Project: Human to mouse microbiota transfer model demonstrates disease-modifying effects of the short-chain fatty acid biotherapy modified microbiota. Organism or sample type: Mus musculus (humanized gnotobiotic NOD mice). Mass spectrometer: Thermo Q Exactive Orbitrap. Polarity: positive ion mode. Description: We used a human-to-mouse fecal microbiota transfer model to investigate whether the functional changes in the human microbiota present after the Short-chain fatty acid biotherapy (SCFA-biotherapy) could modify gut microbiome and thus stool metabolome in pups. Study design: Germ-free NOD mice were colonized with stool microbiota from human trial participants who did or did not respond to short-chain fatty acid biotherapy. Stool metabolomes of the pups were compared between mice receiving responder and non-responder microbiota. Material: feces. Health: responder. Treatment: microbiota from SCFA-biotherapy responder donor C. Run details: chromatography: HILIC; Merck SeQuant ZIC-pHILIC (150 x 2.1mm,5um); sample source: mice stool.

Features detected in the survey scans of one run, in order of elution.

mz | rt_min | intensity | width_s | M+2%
220.1085 | 7.97 | 1.8e6 | 33 | -
282.1093 | 7.97 | 1.5e6 | 31 | -
270.1095 | 7.97 | 1.3e6 | 23 | -
245.1025 | 7.98 | 2.6e6 | 21 | -
268.1545 | 7.98 | 1.2e6 | 27 | -
223.0604 | 7.98 | 9.9e5 | 12 | -
224.0594 | 8.00 | 4.3e6 | 24 | -
238.1441 | 8.00 | 3.0e6 | 18 | -
194.1181 | 8.00 | 2.8e6 | 16 | -
248.1034 | 8.00 | 2.1e6 | 34 | -
207.0753 | 8.00 | 2.0e6 | 22 | -
484.1223 | 8.00 | 1.8e6 | 12 | -
334.1411 | 8.00 | 1.3e6 | 14 | -
298.1419 | 8.00 | 1.2e6 | 13 | -
190.1444 | 8.01 | 3.9e6 | 32 | -
301.0858 | 8.01 | 2.9e6 | 23 | -
435.1773 | 8.01 | 1.0e6 | 32 | -
234.0434 | 8.01 | 1.0e6 | 13 | -
141.1138 | 8.01 | 9.4e5 | 17 | -
225.0761 | 8.01 | 9.0e5 | 14 | -
394.1972 | 8.01 | 8.9e5 | 14 | -
318.0974 | 8.03 | 3.9e6 | 19 | -
205.0977 | 8.03 | 1.4e6 | 17 | -
189.0876 | 8.04 | 3.1e6 | 14 | -
214.0711 | 8.04 | 2.8e6 | 34 | -
192.0423 | 8.04 | 1.7e6 | 9 | -
399.1876 | 8.04 | 1.6e6 | 13 | -
169.0765 | 8.04 | 1.6e6 | 15 | -
196.0618 | 8.04 | 1.3e6 | 36 | -
211.1189 | 8.04 | 1.3e6 | 19 | -
189.1240 | 8.06 | 3.5e6 | 57 | -
286.1277 | 8.06 | 3.0e6 | 54 | -
132.0446 | 8.06 | 1.6e6 | 13 | -
236.1285 | 8.06 | 1.3e6 | 46 | -
115.0504 | 8.06 | 1.2e6 | 17 | -
148.0972 | 8.06 | 1.1e6 | 20 | -
405.1063 | 8.07 | 3.7e6 | 11 | -
164.1075 | 8.07 | 1.8e6 | 13 | -
217.0712 | 8.07 | 1.8e6 | 32 | -
257.1018 | 8.07 | 1.8e6 | 17 | -
230.0219 | 8.07 | 1.6e6 | 13 | -
397.1132 | 8.07 | 1.6e6 | 32 | -
118.0653 | 8.07 | 1.4e6 | 19 | -
138.0552 | 8.07 | 1.1e6 | 25 | -
383.1233 | 8.07 | 1.1e6 | 13 | -
378.1184 | 8.07 | 1.1e6 | 34 | -
279.1082 | 8.07 | 1.0e6 | 18 | -
217.1080 | 8.07 | 8.9e5 | 26 | -
202.1080 | 8.09 | 5.0e6 | 84 | -
128.0495 | 8.09 | 4.5e6 | 16 | -
324.1078 | 8.09 | 1.2e6 | 74 | -
831.1977 | 8.09 | 1.2e6 | 16 | -
299.1238 | 8.09 | 8.8e5 | 6 | -
171.0850 | 8.11 | 2.1e6 | 30 | -
192.1386 | 8.11 | 1.6e6 | 10 | -
299.1607 | 8.11 | 1.3e6 | 88 | -
338.1721 | 8.11 | 1.3e6 | 17 | -
478.2398 | 8.11 | 1.2e6 | 42 | -
154.0615 | 8.11 | 1.2e6 | 24 | -
150.0552 | 8.11 | 1.1e6 | 12 | -
318.1167 | 8.11 | 1.1e6 | 25 | -
228.1793 | 8.11 | 9.1e5 | 40 | -
144.9825 | 8.12 | 1.4e6 | 96 | -
192.0326 | 8.12 | 1.1e6 | 11 | -
295.1653 | 8.14 | 4.1e6 | 18 | -
629.2781 | 8.14 | 1.4e6 | 17 | -
361.2856 | 8.14 | 1.1e6 | 55 | -
302.1732 | 8.14 | 1.1e6 | 11 | -
228.1348 | 8.15 | 5.1e6 | 15 | -
239.1393 | 8.15 | 5.1e6 | 18 | -
219.1344 | 8.15 | 4.2e6 | 30 | -
349.1400 | 8.15 | 1.8e6 | 26 | -
327.1027 | 8.15 | 1.2e6 | 12 | -
364.2235 | 8.15 | 1.2e6 | 15 | -
312.1579 | 8.15 | 1.0e6 | 9 | -
305.1252 | 8.15 | 1.0e6 | 15 | -
377.1456 | 8.17 | 3.3e6 | 16 | -
141.0662 | 8.17 | 2.4e6 | 10 | -
344.1336 | 8.17 | 2.3e6 | 25 | -
373.2336 | 8.17 | 1.7e6 | 51 | -
238.0824 | 8.17 | 1.3e6 | 14 | -
365.1353 | 8.17 | 1.1e6 | 47 | -
306.1553 | 8.17 | 1.1e6 | 98 | -
227.0749 | 8.17 | 1.0e6 | 24 | -
157.0864 | 8.17 | 9.8e5 | 46 | -
249.0965 | 8.17 | 9.2e5 | 8 | -
250.1292 | 8.17 | 9.1e5 | 5 | -
150.0917 | 8.18 | 3.0e6 | 15 | -
304.1656 | 8.18 | 2.8e6 | 13 | -
168.0660 | 8.18 | 2.5e6 | 24 | -
274.0925 | 8.18 | 9.6e5 | 45 | -
266.0642 | 8.18 | 8.8e5 | 8 | -
247.1086 | 8.20 | 1.3e6 | 34 | -
291.1344 | 8.20 | 9.1e5 | 40 | -
217.1186 | 8.21 | 5.1e6 | 35 | -
224.1399 | 8.21 | 3.7e6 | 29 | -
186.0962 | 8.21 | 2.0e6 | 27 | -
301.1764 | 8.21 | 1.6e6 | 43 | -
360.1919 | 8.21 | 1.3e6 | 44 | -
227.1284 | 8.21 | 1.1e6 | 30 | -
637.3869 | 8.21 | 1.1e6 | 17 | -
243.1068 | 8.21 | 1.0e6 | 18 | -
195.0658 | 8.21 | 9.9e5 | 7 | -
263.1021 | 8.21 | 9.0e5 | 7 | -
346.1772 | 8.23 | 2.6e6 | 18 | -
260.0783 | 8.23 | 2.3e6 | 15 | -
368.1331 | 8.23 | 1.5e6 | 17 | -
578.3308 | 8.23 | 1.4e6 | 37 | -
255.1069 | 8.23 | 1.1e6 | 12 | -
191.1115 | 8.24 | 9.5e5 | 15 | -
341.1351 | 8.24 | 9.0e5 | 24 | -
187.0720 | 8.24 | 9.0e5 | 13 | -
313.1189 | 8.26 | 4.4e6 | 20 | -
228.0984 | 8.26 | 3.5e6 | 19 | -
259.0747 | 8.26 | 2.4e6 | 15 | -
335.1735 | 8.26 | 1.6e6 | 15 | -
341.2631 | 8.26 | 1.5e6 | 33 | -
167.0820 | 8.26 | 1.3e6 | 50 | -
201.1240 | 8.26 | 1.2e6 | 61 | -
232.0824 | 8.26 | 9.9e5 | 38 | -
252.1093 | 8.27 | 4.6e6 | 16 | -
441.1870 | 8.27 | 2.6e6 | 42 | -
133.0974 | 8.27 | 2.5e6 | 11 | -
375.1743 | 8.27 | 1.9e6 | 24 | -
130.0866 | 8.27 | 1.6e6 | 21 | -
222.0982 | 8.27 | 1.6e6 | 25 | -
199.0802 | 8.27 | 1.4e6 | 15 | -
319.2023 | 8.27 | 1.1e6 | 18 | -
280.1294 | 8.27 | 1.1e6 | 5 | -
264.1454 | 8.27 | 1.1e6 | 20 | -
282.1328 | 8.29 | 3.2e6 | 61 | -
300.1056 | 8.29 | 1.9e6 | 15 | -
298.1468 | 8.29 | 1.5e6 | 17 | -
423.1776 | 8.29 | 1.3e6 | 29 | -
448.2205 | 8.30 | 1.0e6 | 13 | -
265.1181 | 8.32 | 3.0e6 | 61 | -
322.1767 | 8.32 | 2.9e6 | 15 | -
133.0321 | 8.32 | 2.6e6 | 16 | -
254.1143 | 8.32 | 2.2e6 | 34 | -
258.0801 | 8.32 | 1.6e6 | 13 | -
328.1535 | 8.32 | 1.4e6 | 33 | -
246.1128 | 8.32 | 1.1e6 | 15 | -
317.1371 | 8.32 | 1.1e6 | 12 | -
367.1868 | 8.32 | 1.0e6 | 56 | -
324.2037 | 8.32 | 1.0e6 | 7 | -
132.0844 | 8.32 | 9.3e5 | 10 | -
471.3743 | 8.32 | 9.1e5 | 22 | -
176.0923 | 8.33 | 5.1e6 | 17 | -
294.1192 | 8.33 | 1.6e6 | 18 | -
354.2145 | 8.33 | 1.6e6 | 15 | -
273.1096 | 8.33 | 1.3e6 | 19 | -
402.1514 | 8.33 | 1.1e6 | 16 | -
220.0979 | 8.33 | 1.1e6 | 29 | -
351.1756 | 8.33 | 9.9e5 | 12 | -
198.0872 | 8.33 | 9.3e5 | 19 | -
306.0976 | 8.33 | 8.8e5 | 22 | -
234.1342 | 8.35 | 4.1e6 | 28 | -
182.1181 | 8.35 | 2.6e6 | 13 | -
245.1225 | 8.35 | 1.2e6 | 20 | -
307.2021 | 8.35 | 9.4e5 | 29 | -
283.1292 | 8.35 | 9.3e5 | 12 | -
200.1035 | 8.36 | 2.6e6 | 16 | -
380.1939 | 8.36 | 2.0e6 | 18 | -
397.1717 | 8.36 | 1.3e6 | 39 | -
263.1396 | 8.36 | 1.2e6 | 15 | -
274.1880 | 8.36 | 1.1e6 | 16 | -
435.1768 | 8.36 | 1.0e6 | 8 | -
226.0829 | 8.38 | 3.4e6 | 25 | -
112.0759 | 8.38 | 1.8e6 | 55 | -
801.1873 | 8.38 | 1.0e6 | 17 | -
312.1065 | 8.39 | 2.6e6 | 20 | -
336.1567 | 8.39 | 1.4e6 | 36 | -
187.0607 | 8.39 | 1.1e6 | 32 | -
346.1493 | 8.39 | 1.1e6 | 51 | -
386.1443 | 8.39 | 1.0e6 | 51 | -
151.0395 | 8.39 | 9.9e5 | 15 | -
218.0931 | 8.41 | 1.5e6 | 22 | -
342.1710 | 8.41 | 1.1e6 | 20 | -
298.1417 | 8.41 | 1.0e6 | 8 | -
178.0538 | 8.41 | 9.5e5 | 25 | -
243.0980 | 8.41 | 8.8e5 | 20 | -
276.1451 | 8.42 | 2.6e6 | 36 | -
209.0563 | 8.42 | 1.9e6 | 15 | -
408.2141 | 8.42 | 1.1e6 | 47 | -
410.1937 | 8.42 | 9.9e5 | 20 | -
178.1070 | 8.44 | 2.9e6 | 17 | -
219.1059 | 8.44 | 1.8e6 | 20 | -
433.1345 | 8.44 | 1.3e6 | 22 | -
353.1351 | 8.44 | 8.8e5 | 8 | -
169.0613 | 8.45 | 2.9e6 | 13 | -
351.1546 | 8.45 | 2.1e6 | 31 | -
319.1501 | 8.45 | 1.3e6 | 15 | -
194.0930 | 8.45 | 9.0e5 | 15 | -
152.0346 | 8.47 | 3.0e6 | 13 | -
283.0794 | 8.47 | 1.6e6 | 65 | -
238.0826 | 8.47 | 1.6e6 | 18 | -
118.0865 | 8.47 | 1.4e6 | 43 | -
143.0819 | 8.47 | 1.1e6 | 32 | -
252.0986 | 8.48 | 1.8e6 | 18 | -
337.1532 | 8.48 | 1.3e6 | 31 | -
